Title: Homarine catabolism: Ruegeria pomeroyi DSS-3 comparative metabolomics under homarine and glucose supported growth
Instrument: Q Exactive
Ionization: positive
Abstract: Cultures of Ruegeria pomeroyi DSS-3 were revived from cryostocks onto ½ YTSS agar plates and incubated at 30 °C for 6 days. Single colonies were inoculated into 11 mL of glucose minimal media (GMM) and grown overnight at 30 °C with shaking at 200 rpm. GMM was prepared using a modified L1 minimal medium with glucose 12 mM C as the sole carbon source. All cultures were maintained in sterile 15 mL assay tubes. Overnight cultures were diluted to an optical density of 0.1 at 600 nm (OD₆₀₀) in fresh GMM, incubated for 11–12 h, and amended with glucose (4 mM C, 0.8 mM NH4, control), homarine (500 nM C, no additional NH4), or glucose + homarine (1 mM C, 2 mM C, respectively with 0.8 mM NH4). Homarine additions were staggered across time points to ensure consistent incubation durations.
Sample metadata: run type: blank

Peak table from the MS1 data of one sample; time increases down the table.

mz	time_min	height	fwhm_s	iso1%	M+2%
222.1126	0.23	1.8e4	60	-	-
94.0657	0.27	1.5e5	36	9	-
296.0454	0.27	5.9e4	33	-	-
136.0217	0.28	1.2e5	32	-	-
436.3424	0.28	3.5e4	23	-	-
306.1812	0.28	2.1e4	27	-	-
117.1138	0.28	2.0e4	24	-	-
91.0508	0.30	1.8e5	60	-	-
428.2758	0.32	4.7e4	35	-	-
708.5117	0.32	2.9e4	40	-	-
184.8890	0.33	2.1e4	40	-	-
136.0758	0.35	6.8e4	60	-	-
60.0582	0.35	6.0e4	18	-	-
89.1079	0.35	3.1e4	59	-	-
112.1125	0.35	2.0e4	61	-	-
114.0917	0.37	1.7e5	4	-	-
304.2846	0.37	1.9e4	26	-	-
438.3790	0.37	1.6e4	59	-	-
88.1127	0.38	3.8e4	63	-	-
198.1280	0.38	3.3e4	62	-	-
358.2013	0.38	2.4e4	24	-	-
192.1384	0.38	1.9e4	60	-	-
73.0655	0.43	1.7e4	56	-	-
150.0914	0.45	2.3e4	20	-	-
144.9275	0.48	6.7e4	57	-	-
350.3264	0.48	1.7e4	36	-	-
212.0328	0.50	1.9e4	55	-	-
141.0771	0.52	2.0e4	5	-	-
65.0268	0.55	1.7e4	60	-	-
140.0108	0.57	1.7e4	57	-	-
91.0296	0.60	9.7e4	50	-	-
133.0636	0.64	2.4e4	41	-	-
424.3633	0.64	1.7e4	58	-	-
128.9537	0.65	1.5e5	60	-	-
384.3585	0.65	3.4e4	62	-	-
78.9564	0.65	2.5e4	58	-	-
165.1469	0.65	2.0e4	33	-	-
148.1121	0.69	3.5e4	62	-	-
536.1656	0.70	5.1e4	64	-	-
133.0762	0.70	2.5e4	62	-	-
141.1135	0.72	1.7e5	107	7	-
163.0754	0.72	2.0e4	49	-	-
154.1227	0.74	1.8e4	61	-	-
156.1384	0.75	1.9e4	57	-	-
275.1173	0.82	3.5e4	6	-	-
189.1388	0.82	1.9e4	60	-	-
258.2793	0.82	1.6e4	58	-	-
151.1312	0.84	3.2e4	62	-	-
162.1278	0.84	1.8e4	61	-	-
211.1694	0.87	2.0e4	46	-	-
162.1108	0.87	1.7e4	53	-	-
538.1635	0.89	1.8e4	57	-	-
103.0871	0.90	9.2e4	4	-	-
170.1176	0.90	4.7e4	64	-	-
274.2741	0.92	4.1e4	63	-	-
400.8875	0.92	2.2e4	42	-	-
493.3273	0.92	2.2e4	44	-	-
445.1650	0.92	1.7e4	35	-	-
62.9825	0.93	5.2e4	61	-	-
288.2897	0.95	2.3e4	59	-	-
182.1904	0.95	1.7e4	36	-	-
149.0599	0.95	1.6e4	60	-	-
107.9672	0.97	2.8e4	56	-	-
220.1333	0.99	5.4e4	44	-	-
127.0728	0.99	5.1e4	13	-	-
316.1884	1.02	3.1e4	30	-	-
193.0950	1.02	1.7e4	51	-	-
261.1210	1.04	5.8e4	39	-	-
122.0716	1.07	1.8e5	4	-	-
124.0871	1.07	1.5e5	4	-	-
137.0823	1.07	1.4e5	4	-	-
140.0819	1.07	1.4e5	4	-	-
151.0976	1.07	1.2e5	4	-	-
136.0870	1.07	9.9e4	4	-	-
154.0976	1.07	7.0e4	4	-	-
139.0977	1.07	6.0e4	5	-	-
149.0823	1.07	5.7e4	4	-	-
126.1028	1.07	5.4e4	4	-	-
150.1027	1.07	5.4e4	5	-	-
167.0929	1.07	4.8e4	6	-	-
128.0820	1.07	4.8e4	4	-	-
179.0929	1.07	4.6e4	4	-	-
155.0928	1.07	4.5e4	6	-	-
152.0819	1.07	4.3e4	5	-	-
127.0740	1.07	4.3e4	4	-	-
169.1085	1.07	4.0e4	6	-	-
194.1038	1.07	3.9e4	4	-	-
141.0771	1.07	3.9e4	8	-	-
138.1027	1.07	3.9e4	4	-	-
170.0926	1.07	3.7e4	4	-	-
156.0770	1.07	3.5e4	5	-	-
99.0670	1.07	3.4e4	5	-	-
108.0562	1.07	3.2e4	5	-	-
168.1133	1.07	3.2e4	7	-	-
107.0608	1.07	3.1e4	58	-	-
96.0562	1.07	3.1e4	4	-	-
134.0714	1.07	3.0e4	9	-	-
142.0975	1.07	2.9e4	8	-	-
158.0926	1.07	2.3e4	6	-	-
168.0768	1.07	2.2e4	5	-	-
204.1237	1.07	2.0e4	14	-	-
233.1134	1.07	1.7e4	8	-	-
156.1133	1.07	1.6e4	16	-	-
212.1436	1.10	3.4e4	64	-	-
171.1380	1.10	2.0e4	62	-	-
199.1695	1.10	1.8e4	23	-	-
278.2115	1.10	1.8e4	46	-	-
235.0806	1.12	3.5e4	26	-	-
243.2069	1.12	2.2e4	60	-	-
275.1754	1.12	1.8e4	47	-	-
116.0822	1.13	2.3e4	12	-	-
216.0667	1.13	1.7e4	26	-	-
198.1853	1.15	2.8e4	63	-	-
834.3959	1.20	1.7e5	11	42	-
172.1162	1.20	8.6e4	71	-	-
256.1657	1.20	4.6e4	11	-	-
294.2064	1.20	4.6e4	64	-	-
549.4159	1.21	9.5e4	8	-	-
754.3851	1.21	8.0e4	4	-	-
137.1155	1.21	6.0e4	65	-	-
788.5735	1.23	1.8e5	9	59	-
596.3800	1.23	1.2e5	6	-	-
772.3968	1.23	1.2e5	8	-	-
684.3428	1.23	9.3e4	7	-	-
526.3583	1.23	7.0e4	9	-	-
586.4153	1.24	1.8e5	14	-	-
551.2710	1.24	1.7e5	12	-	-
644.4570	1.24	1.6e5	8	-	-
600.4308	1.24	1.6e5	11	-	-
694.3278	1.24	1.5e5	9	-	-
588.3154	1.24	1.4e5	13	-	-
888.4424	1.24	1.3e5	8	-	-
460.3073	1.24	1.1e5	10	-	-
630.3270	1.24	9.7e4	6	-	-
599.3894	1.24	9.5e4	6	-	-
105.0452	1.24	7.1e4	63	-	-
680.4757	1.24	6.9e4	7	-	-
681.3454	1.26	1.7e5	9	-	-
453.7413	1.26	1.3e5	9	-	-
585.2955	1.26	1.2e5	8	-	-
461.3447	1.26	1.2e5	10	-	-
512.3216	1.26	1.1e5	4	-	-
504.3348	1.26	9.7e4	17	-	-
630.4410	1.26	9.6e4	8	-	-
582.3120	1.26	9.1e4	6	-	-
250.0511	1.26	6.8e4	52	-	-
105.0744	1.26	5.8e4	49	-	-
446.2923	1.27	1.8e5	11	-	-
506.3496	1.27	1.6e5	13	-	-
668.3474	1.27	1.6e5	12	-	-
658.4727	1.27	1.5e5	8	-	-
458.2534	1.27	1.5e5	11	-	-
627.2984	1.27	1.4e5	12	-	-
468.3169	1.27	1.4e5	17	-	-
571.8335	1.27	1.4e5	14	-	-
424.3059	1.27	1.2e5	14	-	-
572.4013	1.27	1.2e5	8	-	-
226.8821	1.27	1.2e5	6	-	-
564.7914	1.27	1.2e5	12	-	-
512.3436	1.27	1.1e5	18	-	-
504.2423	1.27	1.0e5	12	-	-
241.1547	1.27	8.2e4	54	-	-
225.2073	1.29	1.6e5	12	-	-
540.3740	1.29	1.4e5	13	-	-
564.3914	1.29	1.3e5	14	-	-
444.2227	1.29	1.3e5	18	-	-
600.3202	1.29	1.1e5	13	-	-
496.3478	1.30	1.8e5	13	-	-
656.3490	1.30	1.7e5	9	-	-
512.3799	1.30	1.6e5	10	-	-
508.2387	1.30	1.3e5	16	-	-
628.3167	1.30	1.3e5	10	-	-
390.7249	1.30	1.1e5	12	-	-
462.3236	1.32	1.4e5	16	-	-
91.0296	1.32	1.4e5	174	-	-
130.1592	1.33	1.8e5	11	-	-
424.3264	1.33	1.7e5	17	-	-
84.0644	1.33	1.6e5	410	-	-
427.3094	1.33	1.2e5	10	-	-
432.3125	1.33	1.1e5	11	-	-
432.2747	1.33	1.0e5	17	-	-
460.2534	1.33	9.3e4	4	-	-
413.2930	1.33	9.1e4	21	-	-
404.2818	1.35	1.2e5	16	-	-
81.0454	1.37	1.8e5	93	-	-
454.3012	1.37	1.5e5	16	-	-
295.2268	1.37	7.7e4	5	-	-
175.1229	1.37	6.7e4	8	-	-
362.2326	1.37	6.5e4	6	-	-
416.2431	1.37	6.2e4	7	-	-
123.8823	1.37	6.1e4	8	-	-
366.2849	1.38	1.8e5	29	-	-
375.1651	1.38	8.5e4	12	-	-
350.1963	1.38	8.1e4	13	-	-
330.2642	1.38	7.7e4	8	-	-
368.3008	1.38	7.7e4	10	-	-
297.2429	1.38	6.3e4	9	-	-
425.3106	1.40	1.3e5	22	-	-
305.2113	1.40	1.1e5	17	-	-
248.1953	1.40	1.0e5	12	-	-
438.1973	1.40	9.7e4	6	-	-
240.1424	1.40	9.5e4	8	-	-
486.3642	1.40	8.5e4	13	-	-
330.2272	1.40	8.5e4	18	-	-
358.2377	1.40	8.1e4	9	-	-
291.1951	1.40	7.8e4	16	-	-
380.2432	1.40	7.5e4	11	-	-
138.0662	1.40	5.5e4	8	-	-
330.2066	1.41	1.5e5	22	-	-
346.2015	1.41	1.4e5	24	-	-
390.2651	1.41	1.2e5	17	-	-
226.8722	1.41	1.2e5	7	-	-
454.1917	1.41	1.1e5	8	-	-
336.2169	1.41	1.0e5	23	-	-
331.1902	1.41	9.7e4	15	-	-
376.2136	1.41	8.3e4	22	-	-
257.1535	1.41	7.8e4	9	-	-
352.2471	1.41	7.7e4	11	-	-
303.1953	1.43	1.4e5	17	-	-
285.1847	1.43	1.4e5	23	-	-
516.3741	1.43	1.2e5	20	-	-
397.1471	1.43	1.1e5	15	-	-
346.2388	1.43	1.0e5	13	-	-
488.3426	1.43	1.0e5	16	-	-
428.2858	1.43	9.7e4	17	-	-
352.2114	1.43	9.4e4	17	-	-
366.2275	1.43	9.3e4	17	-	-
327.1589	1.43	8.9e4	15	-	-
472.3480	1.43	8.2e4	17	-	-
250.0510	1.43	7.2e4	8	-	-
555.3123	1.43	7.2e4	10	-	-
352.1967	1.44	1.9e5	19	-	-
470.2237	1.44	1.8e5	13	-	-
379.1709	1.44	1.7e5	8	-	-
159.0653	1.44	1.5e5	17	-	-
332.2220	1.44	1.3e5	23	-	-
512.2704	1.44	1.3e5	22	-	-
360.2382	1.44	9.7e4	24	-	-
241.1798	1.44	7.0e4	13	-	-
239.1641	1.44	6.2e4	13	-	-
281.0810	1.46	1.8e5	20	-	-
362.1998	1.46	1.8e5	14	-	-
269.2112	1.46	1.3e5	6	-	-
350.2321	1.46	1.1e5	18	-	-
360.2535	1.46	8.5e4	19	-	-
275.1641	1.46	8.1e4	16	-	-
368.2429	1.46	7.9e4	13	-	-
255.1591	1.46	7.8e4	7	-	-
273.1485	1.46	7.2e4	15	-	-
570.2772	1.47	1.8e5	12	-	-
307.2113	1.47	1.7e5	18	-	-
444.3165	1.47	1.3e5	17	-	-
299.1643	1.47	1.2e5	9	-	-
209.1537	1.47	1.1e5	20	-	-
378.2125	1.47	9.9e4	18	-	-
269.1538	1.47	9.3e4	20	-	-
334.2010	1.47	9.3e4	18	-	-
394.2581	1.47	5.9e4	7	-	-
301.1798	1.49	1.7e5	16	-	-
60.0582	1.49	1.2e5	53	-	-
426.2327	1.49	1.1e5	33	-	-
315.1958	1.49	1.1e5	25	-	-
223.0965	1.49	9.9e4	24	-	-
319.1906	1.49	9.5e4	19	-	-
265.1041	1.49	9.5e4	16	-	-
356.1915	1.49	9.2e4	16	-	-
315.1591	1.49	8.2e4	18	-	-
294.2063	1.49	7.9e4	26	-	-
322.2013	1.49	7.8e4	10	-	-
442.2653	1.49	6.3e4	6	-	-
362.1810	1.49	6.3e4	9	-	-
310.2219	1.50	1.7e5	19	-	-
382.2076	1.50	1.6e5	16	-	-
287.2004	1.50	1.4e5	16	-	-
458.3329	1.50	1.2e5	26	-	-
348.2160	1.50	1.2e5	20	-	-
255.1953	1.50	1.1e5	9	-	-
332.1862	1.50	9.2e4	19	-	-
582.2763	1.50	5.4e4	5	-	-
220.1333	1.50	5.4e4	6	-	-
308.2065	1.52	1.8e5	18	-	-
396.2233	1.52	1.5e5	12	-	-
293.1383	1.52	1.5e5	19	-	-
370.2799	1.52	9.8e4	14	-	-
458.2540	1.52	7.1e4	6	-	-
339.1353	1.52	6.2e4	6	-	-
235.1694	1.52	5.6e4	6	-	-
284.1857	1.54	1.4e5	16	-	-
414.2695	1.54	1.2e5	11	-	-
287.1639	1.54	1.1e5	19	-	-
317.1749	1.54	9.0e4	14	-	-
452.2126	1.54	8.6e4	16	-	-
472.3122	1.54	8.5e4	16	-	-
227.1641	1.54	8.4e4	19	-	-
237.1850	1.54	8.2e4	15	-	-
223.1693	1.54	8.0e4	17	-	-
305.1747	1.54	6.9e4	6	-	-
381.2674	1.54	6.4e4	14	-	-
442.2285	1.54	6.4e4	19	-	-
252.1809	1.54	5.6e4	11	-	-
213.1485	1.55	1.1e5	19	-	-
504.3370	1.55	1.0e5	14	-	-
430.3011	1.55	9.7e4	17	-	-
474.3275	1.55	7.8e4	15	-	-
336.2017	1.55	7.4e4	17	-	-
226.8678	1.55	6.8e4	6	-	-
379.2077	1.55	6.2e4	7	-	-
406.2076	1.55	6.1e4	10	-	-
171.1381	1.55	5.5e4	11	-	-
424.2177	1.55	5.4e4	9	-	-
289.2009	1.57	1.8e5	16	-	-
308.1704	1.57	1.7e5	11	-	-
354.2123	1.57	1.3e5	17	-	-
211.1694	1.57	1.1e5	18	-	-
271.1692	1.57	1.0e5	22	-	-
285.1484	1.57	1.0e5	25	-	-
211.1330	1.57	1.0e5	17	-	-
366.2128	1.57	8.5e4	13	-	-
231.1591	1.57	8.3e4	11	-	-
249.1849	1.57	7.6e4	11	-	-
488.3063	1.57	6.6e4	11	-	-
311.1639	1.57	6.2e4	8	-	-
273.2537	1.57	6.2e4	22	-	-
301.1433	1.57	6.1e4	13	-	-
266.1961	1.58	1.3e5	13	-	-
167.1067	1.58	1.2e5	16	-	-
202.1439	1.58	1.0e5	20	-	-
283.1693	1.58	9.1e4	11	-	-
111.0808	1.58	8.4e4	14	-	-
289.1798	1.58	8.0e4	18	-	-
400.2544	1.58	7.9e4	15	-	-
264.1805	1.58	6.9e4	5	-	-
279.0934	1.58	6.8e4	20	-	-
228.1594	1.58	6.7e4	11	-	-
346.1860	1.58	6.7e4	16	-	-
251.1643	1.58	6.7e4	8	-	-
199.1329	1.58	6.3e4	11	-	-
340.1969	1.58	6.0e4	21	-	-
256.1907	1.58	6.0e4	20	-	-
342.1760	1.58	5.8e4	8	-	-
368.1913	1.58	5.2e4	5	-	-
115.0757	1.60	1.6e5	20	-	-
346.2224	1.60	1.4e5	17	-	-
276.1442	1.60	1.4e5	9	-	-
460.3116	1.60	1.3e5	10	-	-
199.1806	1.60	1.3e5	18	-	-
310.1859	1.60	1.3e5	17	-	-
370.2438	1.60	1.2e5	17	-	-
158.1540	1.60	1.1e5	15	-	-
123.0807	1.60	1.1e5	22	-	-
386.3018	1.60	9.5e4	17	-	-
398.2386	1.60	9.2e4	15	-	-
91.0548	1.60	9.1e4	44	-	-
166.1592	1.60	9.0e4	19	-	-
225.1486	1.60	8.6e4	13	-	-
286.2490	1.60	8.3e4	14	-	-
121.1014	1.60	8.2e4	21	-	-
193.1588	1.60	7.3e4	19	-	-
171.1016	1.60	7.2e4	10	-	-
288.2898	1.60	6.9e4	24	-	-
242.2115	1.60	6.9e4	20	-	-
304.1755	1.60	6.5e4	5	-	-
137.0962	1.60	6.4e4	13	-	-
302.1960	1.60	6.0e4	5	-	-
207.1380	1.60	5.8e4	10	-	-
213.1123	1.60	5.7e4	5	-	-
334.1861	1.60	5.5e4	7	-	-
376.2477	1.60	4.8e4	7	-	-
101.0602	1.61	1.4e5	16	-	-
312.1655	1.61	1.3e5	10	-	-
207.1592	1.61	1.3e5	9	-	-
181.1223	1.61	1.1e5	15	-	-
216.1596	1.61	1.0e5	18	-	-
266.2115	1.61	9.9e4	14	-	-
444.2793	1.61	9.3e4	23	-	-
490.3220	1.61	9.2e4	15	-	-
274.2013	1.61	8.6e4	20	-	-
251.1488	1.61	8.0e4	9	-	-
224.1857	1.61	6.8e4	7	-	-
256.1543	1.61	6.7e4	13	-	-
188.1282	1.61	6.6e4	9	-	-
369.2675	1.61	6.4e4	5	-	-
241.1070	1.61	6.2e4	10	-	-
235.1539	1.61	6.0e4	8	-	-
119.0858	1.61	5.3e4	14	-	-
88.0221	1.61	5.1e4	11	-	-
440.2120	1.61	4.6e4	9	-	-
242.1751	1.63	1.5e5	13	-	-
386.2748	1.63	1.3e5	14	-	-
234.1336	1.63	1.3e5	10	-	-
416.2852	1.63	1.2e5	17	-	-
274.1649	1.63	1.1e5	12	-	-
298.1860	1.63	1.1e5	14	-	-
109.1016	1.63	9.5e4	27	-	-
356.2642	1.63	9.2e4	19	-	-
246.1701	1.63	7.2e4	17	-	-
112.0509	1.63	7.1e4	117	-	-
350.1812	1.63	7.0e4	18	-	-
165.0911	1.63	6.1e4	14	-	-
109.0652	1.63	5.8e4	6	-	-
